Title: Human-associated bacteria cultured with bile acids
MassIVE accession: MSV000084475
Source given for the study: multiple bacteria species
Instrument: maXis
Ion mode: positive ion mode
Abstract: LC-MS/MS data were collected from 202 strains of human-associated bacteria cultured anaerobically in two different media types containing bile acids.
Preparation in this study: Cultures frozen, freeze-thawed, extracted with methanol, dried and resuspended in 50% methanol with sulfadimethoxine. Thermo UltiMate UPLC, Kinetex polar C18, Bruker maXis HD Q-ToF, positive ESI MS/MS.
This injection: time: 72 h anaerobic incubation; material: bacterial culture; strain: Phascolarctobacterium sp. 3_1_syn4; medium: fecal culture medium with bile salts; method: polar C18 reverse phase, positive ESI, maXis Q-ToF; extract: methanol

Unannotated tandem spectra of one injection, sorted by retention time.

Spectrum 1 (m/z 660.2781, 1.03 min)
(660.2692 50)
(581.8011 48)
(498.0905 43)
(437.2004 42)
(379.1786 73)
(378.1759 55)
(373.0559 43)
(357.1674 58)
(339.1629 44)
(332.1742 42)
(326.9289 43)
(264.1388 80)
(255.0816 43)
(254.1194 46)
(248.1355 58)
(247.1355 121)
(246.1329 1000)
(244.1299 55)
(228.1243 128)
(225.0894 74)
(211.0638 94)
(210.1121 66)
(207.1313 49)
(200.1300 198)
(188.1024 59)
(121.0333 51)
(112.0493 42)
(97.0282 68)

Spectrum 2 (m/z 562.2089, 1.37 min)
(462.0268 199)
(428.1614 134)
(399.6872 123)
(381.1444 126)
(368.0706 134)
(298.1348 118)
(284.0576 123)
(282.1263 293)
(281.1248 128)
(280.1184 1000)
(262.1080 160)
(252.1301 296)
(245.0411 157)
(237.1236 144)
(234.1171 115)
(216.1080 120)
(211.1466 139)
(204.0648 170)
(197.1288 147)
(189.0859 264)
(185.0533 144)
(182.9180 126)
(166.0877 272)
(151.0835 128)
(147.0729 118)
(145.0590 115)
(128.0679 139)
(84.0815 131)

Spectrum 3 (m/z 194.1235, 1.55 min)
(180.9102 222)
(176.9917 127)
(170.9169 200)
(162.8980 105)
(154.9389 132)
(146.0673 139)
(146.0280 105)
(144.0293 102)
(137.0944 102)
(137.0689 107)
(136.9283 183)
(135.0437 1000)
(128.0357 134)
(126.0461 105)
(123.9657 107)
(123.0840 127)
(111.9950 141)
(110.0704 102)
(107.9620 102)
(107.0496 715)
(104.9978 161)
(96.9599 102)
(96.0437 107)
(87.0094 107)
(86.9882 122)
(86.0068 271)
(84.9608 117)
(82.0667 107)

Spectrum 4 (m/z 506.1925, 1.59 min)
(489.2352 113)
(483.7455 119)
(482.9964 113)
(378.7691 135)
(373.1268 110)
(360.0818 126)
(320.1448 115)
(319.1308 223)
(318.1304 1000)
(309.0950 188)
(280.0352 106)
(264.1311 110)
(251.2644 110)
(229.1203 106)
(223.0799 117)
(205.0838 307)
(190.0989 99)
(189.0866 194)
(171.0780 384)
(168.0773 106)
(161.0775 130)
(158.0914 104)
(154.0423 108)
(143.0796 342)
(128.0354 110)
(126.0518 117)
(113.0710 196)
(86.0614 700)

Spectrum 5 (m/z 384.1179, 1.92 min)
(301.0093 84)
(286.1515 125)
(270.1452 94)
(268.1476 106)
(264.0477 77)
(261.1207 87)
(256.1577 81)
(255.0551 106)
(253.0707 196)
(252.0739 1000)
(240.1377 94)
(209.0759 80)
(206.0694 230)
(197.1270 97)
(192.0489 191)
(190.0555 74)
(188.0578 135)
(172.0422 100)
(169.0981 125)
(162.0756 134)
(148.0601 147)
(141.1077 131)
(136.0773 116)
(129.1016 96)
(129.0639 122)
(118.0873 107)
(110.0720 96)
(90.0570 94)

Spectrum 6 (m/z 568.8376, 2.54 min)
(566.2904 44)
(469.2502 52)
(468.2487 139)
(400.2291 47)
(399.2257 272)
(383.2292 64)
(339.2001 69)
(286.1775 82)
(244.1626 48)
(242.1492 50)
(238.1229 45)
(231.1165 123)
(230.1136 1000)
(229.1544 329)
(226.1155 92)
(221.0984 43)
(213.0870 156)
(189.0883 80)
(177.1039 47)
(173.0910 48)
(171.0766 65)
(155.0792 57)
(133.0598 42)
(129.1023 92)
(116.0704 41)
(86.0977 148)
(86.0610 49)
(84.0820 43)

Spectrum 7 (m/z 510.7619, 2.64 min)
(508.2862 70)
(404.2185 75)
(370.2234 77)
(342.2186 77)
(319.0554 105)
(318.1831 83)
(311.1746 78)
(309.0558 84)
(255.1440 67)
(244.1190 73)
(229.1571 92)
(215.1295 87)
(212.1465 78)
(205.0987 232)
(189.0726 177)
(188.0714 1000)
(187.1046 74)
(185.0964 95)
(183.1489 295)
(159.0932 182)
(129.1021 166)
(121.0837 83)
(120.0838 110)
(117.0645 80)
(110.0684 88)
(102.0573 89)
(86.0950 97)
(84.0810 130)

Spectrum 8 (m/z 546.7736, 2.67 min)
(529.2618 69)
(496.2745 30)
(462.2386 32)
(446.2268 32)
(428.2171 57)
(416.2393 29)
(415.2328 98)
(388.1905 28)
(383.1932 31)
(345.1726 27)
(342.1834 27)
(325.6632 38)
(318.1818 92)
(240.1373 37)
(211.1459 109)
(206.1019 53)
(205.0978 257)
(189.0777 105)
(188.0705 1000)
(185.0923 37)
(184.1520 42)
(183.1487 194)
(159.0923 174)
(146.0596 120)
(129.1020 122)
(104.0556 27)
(86.0978 32)
(84.0811 94)

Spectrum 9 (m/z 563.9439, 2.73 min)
(562.2150 173)
(500.7877 140)
(496.2282 149)
(484.2353 149)
(442.1537 145)
(363.2295 140)
(328.0396 137)
(268.1663 186)
(263.1420 193)
(233.1317 135)
(224.1430 166)
(205.0968 405)
(203.0994 142)
(188.0700 585)
(186.1435 145)
(184.1485 137)
(183.1480 1000)
(183.1122 140)
(159.1102 142)
(159.0898 270)
(146.0571 157)
(134.0637 135)
(130.0639 301)
(120.0795 159)
(116.0749 142)
(106.0461 145)
(104.0545 157)
(86.0957 202)

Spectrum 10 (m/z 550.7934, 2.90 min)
(484.2833 89)
(463.0735 70)
(421.1040 76)
(415.1630 75)
(371.2106 75)
(365.2135 293)
(360.1934 94)
(338.2299 82)
(337.2220 380)
(297.1885 75)
(288.1809 73)
(274.1214 70)
(252.1390 125)
(245.1245 105)
(240.1693 93)
(235.1450 262)
(231.1182 85)
(230.1148 1000)
(217.1329 116)
(213.0898 77)
(185.1637 71)
(183.1465 71)
(159.0940 114)
(155.0825 232)
(136.9339 81)
(136.0748 142)
(120.0797 116)
(84.0457 146)

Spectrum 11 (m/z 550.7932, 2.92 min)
(541.9006 97)
(513.4984 99)
(499.2575 157)
(482.6889 121)
(480.2616 115)
(477.2133 125)
(455.2639 118)
(398.1479 104)
(392.8097 109)
(365.2212 260)
(338.2262 142)
(337.2215 256)
(283.1783 91)
(263.1419 121)
(256.1306 104)
(252.1317 291)
(236.1561 126)
(235.1470 250)
(231.1190 265)
(230.1136 1000)
(228.1362 89)
(215.0987 91)
(213.0873 234)
(166.1350 101)
(155.0870 91)
(136.0761 304)
(120.0793 234)
(86.0976 162)

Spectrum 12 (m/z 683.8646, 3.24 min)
(650.3684 220)
(635.3976 176)
(623.8840 387)
(603.8712 209)
(585.3068 190)
(566.3132 214)
(537.3222 231)
(509.9506 206)
(504.2159 198)
(480.7540 302)
(480.2448 302)
(473.2413 192)
(407.2160 184)
(406.7110 398)
(371.1935 324)
(339.2266 223)
(307.1598 176)
(230.1161 192)
(227.1735 291)
(227.0994 365)
(199.1083 500)
(197.1280 190)
(185.1632 203)
(169.1332 231)
(165.0530 234)
(120.0791 1000)
(86.0966 849)
(84.0456 302)

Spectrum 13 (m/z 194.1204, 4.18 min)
(190.9607 54)
(178.0404 62)
(166.9655 40)
(142.9802 62)
(136.9190 54)
(136.0465 135)
(135.0442 1000)
(132.0931 111)
(131.9504 47)
(122.0936 67)
(118.9214 51)
(118.0401 47)
(114.9166 72)
(107.0488 827)
(91.0539 61)
(90.9029 77)
(86.9872 56)

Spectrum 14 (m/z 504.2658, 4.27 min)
(504.2657 1000)
(502.2820 55)
(490.3317 47)
(486.2476 92)
(485.8924 84)
(468.2452 85)
(429.0378 67)
(424.2502 77)
(411.2405 51)
(389.1675 56)
(373.1574 81)
(371.0116 49)
(364.8712 54)
(361.7287 61)
(354.2360 62)
(349.8518 75)
(301.2734 63)
(296.0622 78)
(283.0383 57)
(261.1033 68)
(253.0739 51)
(239.9070 49)
(143.0821 49)
(142.9484 54)
(135.0799 46)
(129.1085 52)
(124.9348 54)
(124.0137 57)

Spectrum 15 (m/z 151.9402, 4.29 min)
(111.0791 256)
(106.0675 314)
(98.0836 551)
(96.0801 1000)
(83.9303 295)
(80.9944 346)

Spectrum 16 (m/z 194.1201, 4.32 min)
(194.1183 260)
(190.9261 94)
(188.9235 101)
(180.9078 74)
(178.0707 92)
(175.0653 97)
(172.9521 83)
(160.1233 71)
(153.9371 53)
(148.9018 90)
(136.9630 85)
(136.0499 270)
(135.0439 1000)
(134.0853 99)
(118.9238 117)
(109.0655 99)
(108.0543 194)
(107.0490 965)
(105.0719 104)

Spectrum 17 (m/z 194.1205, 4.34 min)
(186.9331 41)
(182.9082 37)
(172.9494 40)
(170.9159 79)
(166.9075 47)
(165.0743 40)
(154.9410 44)
(149.0447 51)
(137.0487 50)
(136.9376 47)
(136.9000 37)
(135.0436 1000)
(135.0116 41)
(132.9258 43)
(127.9682 46)
(118.9193 51)
(113.9395 36)
(109.0496 34)
(108.9079 32)
(107.0493 559)
(84.9615 145)

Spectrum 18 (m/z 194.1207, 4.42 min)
(183.0306 102)
(147.0749 61)
(145.9245 102)
(145.0160 86)
(136.9316 165)
(136.9052 54)
(136.0898 75)
(136.0504 118)
(135.0451 1000)
(134.8894 93)
(133.1001 77)
(124.0427 106)
(121.0674 111)
(109.0576 70)
(107.0476 966)
(77.0379 95)

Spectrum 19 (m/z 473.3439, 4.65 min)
(473.3473 1000)
(421.0109 62)
(413.1749 85)
(408.3330 56)
(387.7619 89)
(382.8742 93)
(375.3065 104)
(365.0276 69)
(360.1419 59)
(358.9465 62)
(331.9480 56)
(331.3776 57)
(327.0587 85)
(321.2099 56)
(310.7887 73)
(308.8555 56)
(266.0922 75)
(252.8568 61)
(250.8953 61)
(250.1661 73)
(242.9513 78)
(236.1767 78)
(229.0543 62)
(220.8564 62)
(188.9188 54)
(150.9693 53)
(136.9310 51)
(130.0863 53)

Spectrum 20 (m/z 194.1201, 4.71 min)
(194.1166 182)
(186.9352 50)
(168.8623 39)
(166.8603 50)
(162.8971 45)
(153.8992 49)
(149.0414 44)
(140.9539 67)
(137.1320 47)
(137.0288 58)
(136.0482 114)
(135.0422 1000)
(134.0690 72)
(133.0504 38)
(128.9846 60)
(108.9294 72)
(108.0537 155)
(107.9281 55)
(107.0500 486)
(90.9045 171)
(81.0326 78)

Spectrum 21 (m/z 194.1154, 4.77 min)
(194.1163 102)
(188.9276 52)
(180.8972 68)
(177.0485 42)
(170.9225 52)
(150.1264 79)
(149.9579 59)
(145.1054 49)
(136.0486 93)
(135.0439 1000)
(134.9574 34)
(134.8904 45)
(122.0285 42)
(118.9215 71)
(118.0632 44)
(116.9297 58)
(115.9582 63)
(114.9194 39)
(113.9906 57)
(108.0537 44)
(107.0495 487)
(107.0103 89)
(98.0570 43)
(97.9676 47)
(96.9403 39)

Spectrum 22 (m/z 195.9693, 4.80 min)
(194.1104 96)
(193.9289 60)
(188.9201 66)
(183.9761 47)
(175.9189 60)
(173.0393 53)
(172.9524 69)
(170.9205 118)
(170.8745 55)
(168.9182 58)
(167.8722 53)
(152.0028 72)
(149.9060 65)
(142.0688 60)
(140.9539 53)
(137.9646 60)
(136.9304 60)
(136.0448 65)
(135.0444 1000)
(133.9666 56)
(125.0351 55)
(124.1131 88)
(112.9570 68)
(108.0508 128)
(107.0477 433)
(91.0587 49)
(84.9369 75)
(79.0336 102)

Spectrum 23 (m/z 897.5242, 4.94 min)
(866.5115 58)
(857.5482 66)
(855.5227 55)
(761.3317 48)
(712.3146 36)
(686.7058 42)
(678.7780 36)
(643.4022 36)
(616.3833 45)
(574.8546 35)
(524.1977 36)
(492.2455 95)
(491.2361 299)
(490.2416 411)
(489.2320 1000)
(458.2690 35)
(454.2638 60)
(453.2638 211)
(447.2516 44)
(432.2764 84)
(431.2810 189)
(431.2009 40)
(409.1306 36)
(373.2687 95)
(355.2609 282)
(231.1262 40)
(139.0803 36)
(136.0777 76)

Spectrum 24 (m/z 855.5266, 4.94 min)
(855.5240 1000)
(815.2507 58)
(811.5344 53)
(779.8519 55)
(667.7229 84)
(651.3883 63)
(624.8990 80)
(620.3348 64)
(616.6835 50)
(588.8638 60)
(484.2648 76)
(483.2650 191)
(468.2508 53)
(466.2631 69)
(465.2529 690)
(463.2044 84)
(461.1633 51)
(453.2517 72)
(448.2459 196)
(447.2459 373)
(431.2804 132)
(427.1886 55)
(395.2253 80)
(355.2613 164)
(254.1119 67)
(239.0692 57)
(132.9858 53)
(96.0446 58)

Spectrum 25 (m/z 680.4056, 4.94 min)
(632.4079 78)
(623.4072 38)
(614.3878 61)
(597.3640 42)
(479.7477 37)
(477.7552 43)
(477.2554 81)
(466.2591 81)
(465.2568 84)
(451.2328 37)
(447.2425 86)
(437.2731 129)
(431.2684 60)
(429.2242 50)
(428.7751 42)
(428.2743 54)
(419.2694 86)
(410.7644 59)
(410.2665 119)
(374.2830 52)
(373.8794 55)
(373.2722 549)
(357.2687 67)
(356.2690 311)
(355.2624 1000)
(337.2530 46)
(177.1340 51)
(143.0880 44)

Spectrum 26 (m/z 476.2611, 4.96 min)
(467.2666 96)
(466.2513 183)
(465.2505 493)
(448.2463 86)
(447.2428 576)
(446.2152 52)
(440.7137 50)
(433.2842 130)
(432.2841 73)
(431.2755 82)
(430.2343 105)
(411.2342 101)
(408.1654 49)
(382.7101 57)
(357.2668 50)
(356.2648 215)
(355.2626 1000)
(347.0734 46)
(319.2371 72)
(317.0972 49)
(254.1976 48)
(235.1341 48)
(191.1125 59)
(181.1211 55)
(181.0368 52)
(99.9873 47)
(90.9751 44)
(81.0699 49)

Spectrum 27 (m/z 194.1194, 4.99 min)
(188.9265 68)
(185.0384 42)
(170.9179 60)
(168.9444 66)
(168.9207 80)
(160.0759 88)
(159.0767 78)
(140.9525 66)
(136.9287 60)
(136.0464 50)
(135.0444 1000)
(134.0127 76)
(131.9747 64)
(127.9609 66)
(124.0494 130)
(121.0685 86)
(117.9325 74)
(108.0530 48)
(107.0492 996)
(79.0525 126)

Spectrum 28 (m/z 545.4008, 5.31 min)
(545.4047 1000)
(527.2592 65)
(495.0095 60)
(493.9925 82)
(472.1831 136)
(465.9576 89)
(446.8189 98)
(436.8626 114)
(423.8271 109)
(423.7186 47)
(417.0828 116)
(395.8858 109)
(382.0786 96)
(379.1329 82)
(376.9902 71)
(364.8011 67)
(363.1414 60)
(361.0443 78)
(312.2054 73)
(284.1259 96)
(270.1273 154)
(250.9400 56)
(249.9972 89)
(234.9587 96)
(206.1014 80)
(173.0817 160)
(145.0139 109)
(97.9916 100)

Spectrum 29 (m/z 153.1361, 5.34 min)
(153.1380 1000)
(129.0200 89)
(128.9834 86)
(120.9779 55)
(118.9191 125)
(111.0903 99)
(110.0740 83)
(109.0781 107)
(100.9434 107)
(98.0834 112)
(96.0797 115)
(91.0536 115)
(76.9261 125)

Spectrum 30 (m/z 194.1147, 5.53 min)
(178.9981 55)
(167.0679 155)
(165.9001 55)
(155.0809 59)
(153.1325 64)
(150.9761 94)
(148.9769 87)
(148.9564 67)
(141.0244 74)
(139.0410 55)
(137.0959 71)
(136.9431 55)
(136.0533 97)
(135.0443 1000)
(133.1002 62)
(131.9511 59)
(130.9695 71)
(124.0517 69)
(120.9093 64)
(108.0557 114)
(107.9310 61)
(107.0512 331)
(106.0717 92)
(105.0679 64)
(96.0526 138)
(95.0511 279)
(85.9469 84)
(84.9616 220)

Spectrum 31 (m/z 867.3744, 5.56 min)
(800.4895 64)
(773.0554 55)
(742.1332 44)
(707.4253 44)
(687.3544 47)
(663.8780 51)
(662.0343 41)
(635.3192 51)
(604.1104 42)
(595.9273 41)
(590.3936 44)
(573.6083 42)
(553.2686 46)
(517.9877 40)
(459.8506 50)
(455.1718 234)
(454.1771 365)
(453.1674 1000)
(450.8397 70)
(432.9453 46)
(431.9892 46)
(391.8846 51)
(351.2300 49)
(334.9128 50)
(219.8858 40)
(218.7769 39)
(216.1320 56)
(193.9478 47)

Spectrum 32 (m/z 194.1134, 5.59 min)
(190.9227 70)
(186.9367 89)
(183.9137 57)
(180.9061 47)
(176.8977 58)
(174.9163 73)
(167.0731 104)
(153.9518 46)
(146.0114 63)
(142.0627 46)
(136.9332 96)
(136.0475 133)
(135.0443 1000)
(132.9819 57)
(121.0290 50)
(108.9223 44)
(107.0482 535)
(90.9073 66)
(89.0402 58)
(79.0576 61)

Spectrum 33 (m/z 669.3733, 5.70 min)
(669.3771 1000)
(604.8005 97)
(597.3183 86)
(565.0014 95)
(558.0060 78)
(515.4509 84)
(496.9232 80)
(494.8753 71)
(493.7871 89)
(480.9373 78)
(468.9390 106)
(458.4641 126)
(457.2091 120)
(427.8247 75)
(350.8945 97)
(329.0741 102)
(326.8476 89)
(321.2422 89)
(318.9434 71)
(310.0078 100)
(240.1318 86)
(214.9928 73)
(193.0023 84)
(184.0712 71)
(166.0399 80)
(160.0334 106)
(149.1327 73)
(117.9600 73)

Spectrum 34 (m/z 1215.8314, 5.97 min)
(829.5549 31)
(827.5349 29)
(826.5515 32)
(825.5440 142)
(824.5431 544)
(823.5390 1000)
(431.2578 55)

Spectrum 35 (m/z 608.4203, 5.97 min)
(468.2723 49)
(467.2675 167)
(453.2450 20)
(450.2612 47)
(449.2594 247)
(432.2482 47)
(431.2473 173)
(421.2787 21)
(412.7753 28)
(412.2717 29)
(403.7664 32)
(403.2707 24)
(394.2635 20)
(359.2865 32)
(358.2835 338)
(357.2799 1000)
(339.2633 28)
(261.1868 22)
(247.1667 34)
(243.2110 21)
(229.1975 26)
(215.1803 36)
(195.1375 28)
(175.1466 25)
(147.1179 38)
(135.1168 47)

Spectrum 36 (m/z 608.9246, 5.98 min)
(608.9252 64)
(590.9142 40)
(468.2794 80)
(467.2666 158)
(465.2578 37)
(450.2568 33)
(449.2549 333)
(432.2556 47)
(431.2496 135)
(412.7859 42)
(412.2711 30)
(404.2718 33)
(403.7663 48)
(394.2665 55)
(359.2853 46)
(358.2852 299)
(357.2778 1000)
(340.2717 31)
(339.2610 37)
(275.2001 44)
(261.1820 33)
(247.1721 28)
(229.1937 28)
(221.1522 32)
(215.1817 70)
(209.1543 31)
(201.1613 26)
(175.1536 27)

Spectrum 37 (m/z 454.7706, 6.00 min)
(453.2588 50)
(450.2546 79)
(449.2584 375)
(440.4018 55)
(434.3053 45)
(433.2929 99)
(432.2521 60)
(431.2390 124)
(421.1964 48)
(417.2916 56)
(416.2870 417)
(415.2836 1000)
(412.2854 66)
(394.2507 50)
(392.1748 45)
(364.7557 59)
(358.2883 177)
(357.2831 477)
(357.2472 92)
(339.2783 48)
(287.2052 71)
(249.1872 49)
(247.1659 69)
(228.9884 109)
(223.1658 46)
(213.1656 45)
(209.1507 59)
(121.1049 77)

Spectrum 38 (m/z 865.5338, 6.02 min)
(851.5093 58)
(828.5776 55)
(824.5414 107)
(823.5639 84)
(776.1670 55)
(703.3437 56)
(635.7780 55)
(632.8788 61)
(627.3932 134)
(582.2573 56)
(574.1292 62)
(512.7331 64)
(497.6920 70)
(478.2946 150)
(476.7985 109)
(476.2452 186)
(475.7921 431)
(475.2299 228)
(474.2448 199)
(473.2408 1000)
(438.3142 65)
(437.2675 255)
(384.1957 59)
(357.2795 169)
(337.2787 141)
(270.1682 56)
(173.0213 57)
(121.0978 79)

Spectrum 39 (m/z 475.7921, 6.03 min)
(475.7900 341)
(473.1947 377)
(468.2726 275)
(467.2739 237)
(449.2570 925)
(438.2710 365)
(437.2643 833)
(433.2950 404)
(432.2496 533)
(431.2467 650)
(415.2791 296)
(413.2557 225)
(395.2342 305)
(338.2777 335)
(337.2740 955)
(337.2036 488)
(319.1977 317)
(296.0530 279)
(290.1660 210)
(289.1532 213)
(282.1439 240)
(280.1492 1000)
(273.1385 216)
(240.1023 614)
(196.9197 341)
(184.0724 964)
(82.9449 413)
(80.9446 245)

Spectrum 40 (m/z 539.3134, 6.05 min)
(539.3120 48)
(502.3262 20)
(502.2615 21)
(484.2533 172)
(483.2479 1000)
(473.1986 25)
(439.2216 28)
(359.2577 26)
(338.2715 21)
(337.2741 114)
(337.2065 21)
(146.9811 87)
(104.1072 361)
(86.0970 47)

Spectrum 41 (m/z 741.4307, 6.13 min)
(741.4341 1000)
(739.4865 101)
(727.8897 98)
(699.9447 98)
(677.3476 132)
(638.0613 106)
(597.9779 140)
(590.3510 101)
(584.7781 106)
(543.4739 119)
(521.1361 111)
(520.7910 225)
(519.3264 114)
(500.9961 122)
(483.2552 151)
(469.0772 98)
(412.0837 167)
(410.8603 116)
(407.1605 127)
(399.7183 124)
(284.1414 106)
(276.0557 108)
(261.1076 101)
(245.0136 98)
(184.0818 122)
(157.0827 111)
(90.9767 143)
(90.0993 146)

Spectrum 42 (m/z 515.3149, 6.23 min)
(478.3242 32)
(460.2510 111)
(459.2493 1000)
(313.2735 139)
(184.0728 25)
(146.9834 137)
(105.1097 24)
(104.1070 397)
(86.0980 29)

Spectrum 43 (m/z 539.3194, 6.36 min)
(539.3180 1000)
(485.3035 18)
(485.2573 37)
(483.2483 30)
(455.1624 30)
(451.2220 17)
(430.8588 17)
(423.2370 19)
(407.1416 21)
(407.0051 18)
(387.9484 22)
(358.9368 16)
(341.3358 21)
(333.7498 16)
(333.1078 22)
(332.3236 19)
(319.2207 25)
(317.2050 24)
(315.0069 18)
(314.1667 18)
(309.1794 20)
(288.9620 19)
(217.1212 20)
(209.0730 22)
(185.0443 22)
(146.9860 17)
(105.0513 18)
(95.0850 17)

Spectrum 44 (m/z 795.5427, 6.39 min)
(795.5459 1000)
(762.0713 52)
(738.5588 49)
(726.0199 46)
(675.3879 54)
(556.4869 117)
(553.9125 77)
(544.9860 63)
(544.1274 59)
(542.3203 49)
(538.5108 113)
(537.5339 49)
(527.2554 51)
(490.7693 56)
(474.7943 59)
(447.7213 60)
(438.2034 71)
(437.2001 51)
(387.0416 48)
(383.0098 80)
(382.0011 49)
(291.1476 59)
(284.9473 54)
(280.1696 52)
(227.0549 77)
(184.0710 264)
(131.0872 79)
(128.9541 65)

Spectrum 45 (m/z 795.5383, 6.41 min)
(795.5383 1000)
(736.5698 115)
(718.3555 66)
(706.9886 78)
(668.9479 113)
(640.0956 64)
(597.9253 66)
(591.2252 91)
(583.8155 64)
(560.7881 74)
(538.5129 278)
(509.0371 64)
(505.9197 70)
(458.0544 107)
(455.2532 72)
(344.7865 91)
(334.9953 78)
(332.0370 66)
(322.0432 109)
(292.9680 78)
(287.1176 103)
(286.9948 68)
(277.2176 62)
(249.1538 66)
(226.9555 95)
(184.0744 163)
(158.9666 68)
(98.0221 93)

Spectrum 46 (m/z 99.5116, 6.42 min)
(97.9505 338)
(97.0097 576)
(94.9451 212)
(92.9492 252)
(90.9448 603)
(89.9500 225)
(89.0022 629)
(88.0034 397)
(86.9413 212)
(84.9463 311)
(83.9391 728)
(81.9395 503)
(80.9718 258)
(80.9394 232)
(78.9310 516)
(76.9341 1000)
(75.9237 238)

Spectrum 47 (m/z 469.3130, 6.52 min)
(469.3151 1000)
(444.8120 24)
(431.2870 26)
(398.2578 26)
(397.2560 111)
(395.1063 45)
(387.3319 32)
(352.1795 29)
(349.1762 27)
(342.9537 26)
(336.8057 28)
(333.2095 23)
(310.2796 33)
(259.1769 31)
(224.1237 36)
(214.9285 39)
(209.1220 39)
(201.9324 36)
(199.0276 28)
(188.0213 34)
(184.8927 24)
(183.9112 33)
(178.9854 33)
(174.0161 34)
(128.9565 36)
(97.1068 31)
(87.0415 34)
(82.0722 35)

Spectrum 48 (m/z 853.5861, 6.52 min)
(853.5849 987)
(811.6990 134)
(725.0131 119)
(688.8700 88)
(630.6119 240)
(627.0367 114)
(618.6339 141)
(573.9528 99)
(564.6860 109)
(515.0065 192)
(471.1621 124)
(415.1842 109)
(395.2516 91)
(384.7632 121)
(360.3195 121)
(318.2038 101)
(306.1709 91)
(305.0838 91)
(292.3095 96)
(252.2634 129)
(242.8777 101)
(204.0868 1000)
(186.0749 187)
(184.0703 369)
(138.0526 99)
(126.0529 235)
(117.0895 99)
(104.1080 131)

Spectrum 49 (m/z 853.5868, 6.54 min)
(853.5883 1000)
(835.2304 58)
(792.6122 54)
(759.0053 48)
(716.0056 55)
(670.5919 48)
(648.6315 157)
(632.6252 51)
(603.2731 61)
(514.9012 58)
(510.8417 49)
(494.7975 53)
(366.1474 104)
(364.0055 49)
(350.1446 60)
(316.0222 51)
(305.9725 60)
(269.1120 65)
(268.8249 60)
(264.2743 103)
(204.0864 175)
(186.0763 148)
(184.0729 295)
(168.0648 51)
(129.0490 49)
(127.0422 74)
(126.0559 50)
(118.9729 53)

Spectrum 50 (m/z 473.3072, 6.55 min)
(473.3111 1000)
(471.3745 91)
(471.3230 69)
(427.9465 104)
(415.3078 106)
(405.1596 59)
(389.2011 73)
(387.0766 91)
(383.2911 63)
(347.8350 75)
(347.1479 85)
(300.8073 71)
(265.0327 89)
(262.9387 65)
(252.0064 96)
(209.1308 69)
(207.0480 79)
(205.9695 77)
(200.1004 73)
(197.0276 77)
(196.0012 98)
(176.9105 73)
(174.0031 63)
(173.9147 120)
(152.9382 114)
(133.1010 91)
(82.9438 67)
(80.9488 71)

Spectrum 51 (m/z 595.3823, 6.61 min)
(595.3801 1000)
(593.4561 35)
(519.1122 31)
(510.2755 44)
(409.1127 36)
(407.7852 32)
(375.3292 37)
(361.1998 31)
(343.1934 31)
(341.3051 32)
(339.8614 33)
(336.9938 42)
(317.1181 35)
(314.2089 46)
(312.3387 41)
(292.7979 41)
(285.0102 35)
(282.2617 42)
(263.0289 41)
(254.9311 31)
(252.8788 41)
(228.1193 37)
(227.0212 41)
(223.0663 66)
(202.8981 34)
(167.0071 39)
(149.0537 36)
(133.9690 42)
